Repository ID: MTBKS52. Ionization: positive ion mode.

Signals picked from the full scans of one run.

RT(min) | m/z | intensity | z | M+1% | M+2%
9.26 | 171.993 | 1.5e1 | - | - | -
9.26 | 105.071 | 8.1e0 | - | - | -
9.28 | 102.090 | 9.1e0 | - | - | -
9.29 | 139.989 | 2.2e1 | - | - | -
9.30 | 143.043 | 6.2e0 | - | - | -
9.31 | 130.969 | 5.4e1 | - | - | -
9.31 | 1462.029 | 6.1e0 | - | - | -
9.32 | 111.521 | 1.5e1 | - | - | -
9.34 | 159.965 | 1.3e1 | - | - | -
9.34 | 184.990 | 1.4e1 | - | - | -
9.35 | 186.962 | 4.8e1 | - | - | -
9.35 | 113.012 | 1.2e1 | - | - | -
9.36 | 111.983 | 2.9e1 | - | - | -
9.37 | 112.016 | 5.2e1 | - | - | -
9.37 | 158.004 | 3.3e1 | - | - | -
9.37 | 101.072 | 8.1e0 | - | - | -
9.38 | 432.230 | 1.1e1 | - | - | -
9.40 | 141.961 | 5.6e1 | - | - | -
9.40 | 145.927 | 9.1e0 | - | - | -
9.41 | 143.043 | 8.3e0 | - | - | -
9.43 | 228.270 | 2.1e1 | - | - | -
9.43 | 144.980 | 9.2e0 | - | - | -
9.45 | 158.002 | 3.0e1 | - | - | -
9.45 | 186.952 | 3.5e1 | - | - | -
9.47 | 115.963 | 2.4e1 | - | - | -
9.47 | 337.266 | 1.0e1 | - | - | -
9.48 | 139.990 | 2.4e1 | - | - | -
9.49 | 100.509 | 2.4e1 | - | - | -
9.49 | 169.980 | 2.4e1 | - | - | -
9.49 | 145.936 | 1.2e1 | - | - | -
9.51 | 327.011 | 6.1e0 | - | - | -
9.53 | 241.890 | 2.0e1 | - | - | -
9.53 | 1461.593 | 7.1e0 | - | - | -
9.54 | 149.027 | 7.1e0 | - | - | -
9.56 | 143.960 | 2.0e1 | - | - | -
9.57 | 236.942 | 7.1e0 | - | - | -
9.57 | 114.976 | 7.1e0 | - | - | -
9.58 | 113.016 | 1.3e1 | - | - | -
9.58 | 114.971 | 9.1e0 | - | - | -
9.58 | 110.521 | 8.0e0 | - | - | -
9.59 | 111.983 | 2.6e1 | - | - | -
9.59 | 111.520 | 1.7e1 | - | - | -
9.60 | 130.967 | 5.1e1 | - | - | -
9.60 | 258.896 | 1.2e1 | - | - | -
9.61 | 158.005 | 2.3e1 | - | - | -
9.61 | 128.951 | 4.7e1 | - | - | -
9.61 | 169.981 | 1.8e1 | - | - | -
9.62 | 128.954 | 4.8e1 | - | - | -
9.63 | 101.071 | 9.1e0 | - | - | -
9.64 | 112.962 | 1.4e1 | - | - | -
9.68 | 115.967 | 1.9e1 | - | - | -
9.69 | 258.895 | 1.1e1 | - | - | -
9.70 | 194.112 | 1.1e1 | - | - | -
9.71 | 113.016 | 1.2e1 | - | - | -
9.73 | 158.006 | 2.3e1 | - | - | -
9.73 | 303.878 | 8.1e0 | - | - | -
9.74 | 137.975 | 1.1e1 | - | - | -
9.75 | 139.986 | 3.5e1 | - | - | -
9.75 | 154.990 | 2.1e1 | - | - | -
9.75 | 117.958 | 8.1e0 | - | - | -
9.76 | 241.889 | 1.7e1 | - | - | -
9.77 | 100.010 | 1.0e1 | - | - | -
9.78 | 186.958 | 4.5e1 | - | - | -
9.78 | 110.522 | 9.1e0 | - | - | -
9.78 | 158.003 | 2.6e1 | - | - | -
9.78 | 143.038 | 9.1e0 | - | - | -
9.80 | 128.954 | 4.4e1 | - | - | -
9.81 | 139.990 | 2.6e1 | - | - | -
9.83 | 100.510 | 2.7e1 | - | - | -
9.83 | 241.886 | 2.1e1 | - | - | -
9.83 | 184.988 | 2.1e1 | - | - | -
9.83 | 115.964 | 1.9e1 | - | - | -
9.85 | 114.969 | 1.2e1 | - | - | -
9.85 | 112.520 | 1.0e1 | - | - | -
9.86 | 147.972 | 8.1e0 | - | - | -
9.87 | 100.013 | 7.9e0 | - | - | -
9.89 | 141.962 | 5.0e1 | - | - | -
9.89 | 182.988 | 1.4e1 | - | - | -
9.90 | 101.009 | 7.1e0 | - | - | -
9.91 | 139.990 | 2.6e1 | - | - | -
9.91 | 154.999 | 2.1e1 | - | - | -
9.91 | 241.890 | 1.4e1 | - | - | -
9.91 | 113.014 | 1.4e1 | - | - | -
9.92 | 101.068 | 9.1e0 | - | - | -
9.93 | 112.960 | 1.5e1 | - | - | -
9.94 | 186.959 | 4.4e1 | - | - | -
9.96 | 128.954 | 5.0e1 | 1 | 10 | -
9.98 | 154.993 | 2.0e1 | - | - | -
10.00 | 169.982 | 1.2e1 | - | - | -
10.00 | 100.010 | 8.1e0 | - | - | -
10.01 | 111.983 | 2.3e1 | - | - | -
10.04 | 137.967 | 9.4e0 | - | - | -
10.05 | 141.960 | 5.5e1 | - | - | -
10.05 | 182.972 | 1.8e1 | - | - | -
10.05 | 128.950 | 3.6e1 | - | - | -
10.06 | 102.091 | 8.1e0 | - | - | -
10.07 | 186.959 | 4.0e1 | - | - | -
10.07 | 139.988 | 2.9e1 | - | - | -
10.07 | 241.889 | 1.9e1 | - | - | -
10.07 | 130.011 | 1.3e1 | - | - | -
